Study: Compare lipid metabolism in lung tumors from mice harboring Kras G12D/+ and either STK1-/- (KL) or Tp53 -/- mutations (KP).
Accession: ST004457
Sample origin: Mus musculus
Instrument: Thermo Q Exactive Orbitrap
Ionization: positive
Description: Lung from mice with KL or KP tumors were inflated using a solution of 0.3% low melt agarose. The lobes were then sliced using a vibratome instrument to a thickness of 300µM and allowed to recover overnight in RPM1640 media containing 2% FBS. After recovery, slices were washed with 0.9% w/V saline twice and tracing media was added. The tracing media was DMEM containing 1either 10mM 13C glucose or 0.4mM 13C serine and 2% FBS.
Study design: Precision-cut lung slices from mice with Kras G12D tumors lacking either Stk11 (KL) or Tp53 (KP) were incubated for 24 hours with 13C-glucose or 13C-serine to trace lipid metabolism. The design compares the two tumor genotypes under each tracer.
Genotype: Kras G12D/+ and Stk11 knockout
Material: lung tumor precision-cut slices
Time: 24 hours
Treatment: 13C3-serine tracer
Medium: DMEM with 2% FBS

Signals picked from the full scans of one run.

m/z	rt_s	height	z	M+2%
823.747	700	5.4e6	1	29
655.565	700	4.7e6	1	-
932.621	700	3.2e6	1	-
897.763	700	2.2e6	1	-
896.769	700	1.6e6	-	-
1426.027	700	1.4e6	-	-
1520.075	700	1.3e6	-	-
840.556	700	1.2e6	-	-
883.609	700	1.1e6	-	-
777.563	700	6.8e6	1	-
764.521	700	6.6e6	1	-
678.543	700	5.2e6	1	-
704.522	700	3.7e6	-	-
1446.089	700	3.2e6	1	71
814.558	700	2.8e6	-	-
838.559	700	2.8e6	-	-
880.584	700	2.3e6	1	-
672.495	700	2.0e6	1	-
736.583	700	2.0e6	1	-
1470.051	700	1.7e6	1	-
1402.027	700	1.7e6	-	-
726.507	700	1.6e6	-	-
657.235	700	1.5e6	-	-
523.471	700	1.1e6	-	-
790.573	700	8.9e5	-	-
716.558	701	6.6e6	1	-
525.536	701	5.3e6	1	-
543.547	701	4.5e6	1	-
1476.094	701	2.7e6	1	-
723.516	701	2.6e6	-	-
818.569	701	2.0e6	-	-
1423.092	701	1.6e6	-	-
1500.098	701	1.6e6	1	-
702.506	701	1.4e6	-	-
817.569	701	1.3e6	-	-
1547.103	701	1.1e6	-	-
1428.043	701	3.0e6	1	-
1509.108	701	2.8e6	1	57
518.492	701	2.2e6	-	-
1396.036	701	2.1e6	1	-
536.503	701	1.8e6	1	-
519.496	701	1.4e6	-	-
1435.121	702	4.6e6	1	-
1472.104	702	4.2e6	1	-
1455.059	702	1.2e6	-	-
1470.118	702	1.5e6	-	-
1462.135	702	1.3e6	-	-
751.527	703	9.5e5	-	-
1496.065	703	1.6e6	-	-
1449.108	703	1.4e6	-	-
1109.317	704	1.1e6	-	-
1524.110	704	1.2e6	-	-
698.512	705	3.6e6	1	-
1430.055	705	1.6e6	-	-
1469.114	705	6.1e6	-	-
1522.106	705	2.7e6	-	-
702.587	705	1.3e6	-	-
792.609	706	1.5e6	-	-
897.764	707	2.1e6	1	-
831.775	707	1.5e6	-	-
815.555	707	8.3e5	-	-
577.519	707	7.9e5	-	-
794.569	707	3.5e6	1	-
822.600	707	2.1e6	-	-
790.574	707	1.5e6	-	-
770.509	707	1.4e6	-	-
793.569	708	3.1e6	-	-
704.559	708	2.8e6	1	-
1498.118	708	2.0e6	1	-
856.584	708	1.4e6	-	-
746.511	708	1.4e6	-	-
896.770	708	1.3e6	-	-
717.590	709	6.4e6	1	-
820.738	709	6.0e6	1	28
770.569	709	2.6e6	-	-
835.788	709	2.6e6	-	-
549.487	709	2.2e6	1	-
894.754	709	1.7e6	-	-
833.781	709	1.3e6	-	-
837.794	709	1.3e6	-	-
704.593	709	1.0e6	-	-
678.506	709	1.5e6	-	-
769.556	709	1.2e6	-	-
1496.067	710	6.3e6	1	-
1511.152	710	2.0e6	1	-
1426.084	711	1.7e6	-	-
764.557	711	6.1e6	1	-
1570.082	711	4.7e6	1	59
805.554	711	2.8e6	-	-
1488.099	712	6.8e6	1	-
1484.069	712	2.8e6	1	-
1422.089	712	1.8e6	-	-
692.548	712	3.8e6	-	-
804.551	713	5.7e6	-	-
1496.109	713	2.5e6	1	-
1423.093	713	2.0e6	-	-
623.503	713	1.9e6	-	-
724.566	713	1.0e6	-	-
1528.037	713	1.0e6	1	-
866.626	714	2.2e6	-	-
724.516	715	2.3e6	-	-
1411.093	715	1.1e6	-	-
772.527	715	3.0e6	1	-
1460.067	715	2.6e6	1	-
1462.027	715	1.6e6	-	-
778.573	715	1.5e6	-	-
781.556	716	3.9e6	-	-
1504.035	716	3.2e6	1	-
1480.075	716	1.6e6	1	-
768.580	716	1.5e6	-	-
1431.063	716	1.4e6	-	-
734.511	716	1.1e6	-	-
1447.055	716	1.1e6	-	-
1432.074	716	3.0e6	-	-
1448.066	716	2.9e6	-	-
1412.103	716	2.6e6	1	-
1506.086	716	1.1e6	1	-
1424.105	717	6.3e6	-	-
599.503	717	4.9e6	1	-
1472.065	717	3.5e6	1	-
1382.095	717	1.9e6	-	-
678.506	717	1.2e6	-	-
575.503	717	4.9e6	-	-
1384.109	717	4.0e6	1	48
1432.034	717	2.9e6	1	50
762.504	717	2.3e6	-	-
1573.103	717	2.0e6	-	-
738.505	717	1.8e6	1	-
835.594	717	1.5e6	-	-
1398.088	717	1.5e6	-	-
1406.058	717	1.4e6	-	-
814.559	717	1.2e6	-	-
824.580	717	1.1e6	-	-
816.590	717	1.0e6	-	-
755.577	718	3.3e6	-	-
710.512	718	3.0e6	1	-
1433.079	718	2.6e6	1	-
821.741	718	1.7e6	-	-
818.625	718	1.3e6	-	-
523.600	718	6.3e5	-	-
1425.109	718	5.5e6	-	-
800.579	718	3.4e6	1	-
1449.070	718	2.6e6	-	-
1408.072	718	2.3e6	1	-
714.541	718	1.6e6	1	-
1462.080	718	1.5e6	1	-
1530.052	718	1.3e6	-	-
1446.052	718	1.1e6	-	-
736.564	718	1.0e6	-	-
838.558	718	1.0e6	-	-
1438.121	719	4.2e6	1	37
730.574	719	1.9e6	1	-
576.506	719	1.7e6	-	-
1640.159	719	1.4e6	-	-
1399.093	719	1.4e6	-	-
770.568	719	1.1e6	-	-
896.769	719	1.1e6	-	-
1549.101	720	6.3e6	-	-
1616.160	720	5.8e6	1	47
1528.130	720	5.5e6	1	-
754.574	720	4.9e6	-	-
791.561	720	4.8e6	-	-
1506.134	720	4.0e6	-	-
698.511	720	3.9e6	1	-
1486.082	720	1.9e6	1	-
882.601	720	1.5e6	1	-
763.506	720	1.3e6	-	-
708.600	720	8.8e5	-	-
577.518	720	8.6e5	-	-
1489.050	720	6.3e5	-	-
792.590	720	6.4e6	1	-
742.573	720	4.7e6	1	-
1507.053	720	2.9e6	-	-
830.567	720	2.7e6	1	-
840.574	720	2.7e6	1	-
712.528	720	1.7e6	1	-
762.527	720	9.4e5	-	-
899.779	720	8.0e5	-	-
1525.097	721	6.7e6	-	-
1554.146	721	5.6e6	1	43
522.597	721	1.9e6	-	-
1531.053	721	1.5e6	-	-
627.535	721	1.0e6	-	-
828.551	721	8.8e5	-	-
1510.078	721	8.7e5	1	-
781.621	721	7.2e5	-	-
1569.161	721	6.9e6	1	14
1499.129	721	3.6e6	-	-
1462.123	721	3.1e6	1	-
1574.111	721	2.8e6	1	60
1408.111	721	2.1e6	1	65
1453.099	721	2.0e6	-	-
750.543	721	1.6e6	1	-
859.652	721	1.4e6	1	-
944.769	721	1.3e6	-	-
1559.178	721	9.6e5	-	-
894.754	721	8.7e5	-	-
795.574	721	7.2e5	-	-
1484.149	721	7.2e5	-	-
650.512	722	4.2e6	1	-
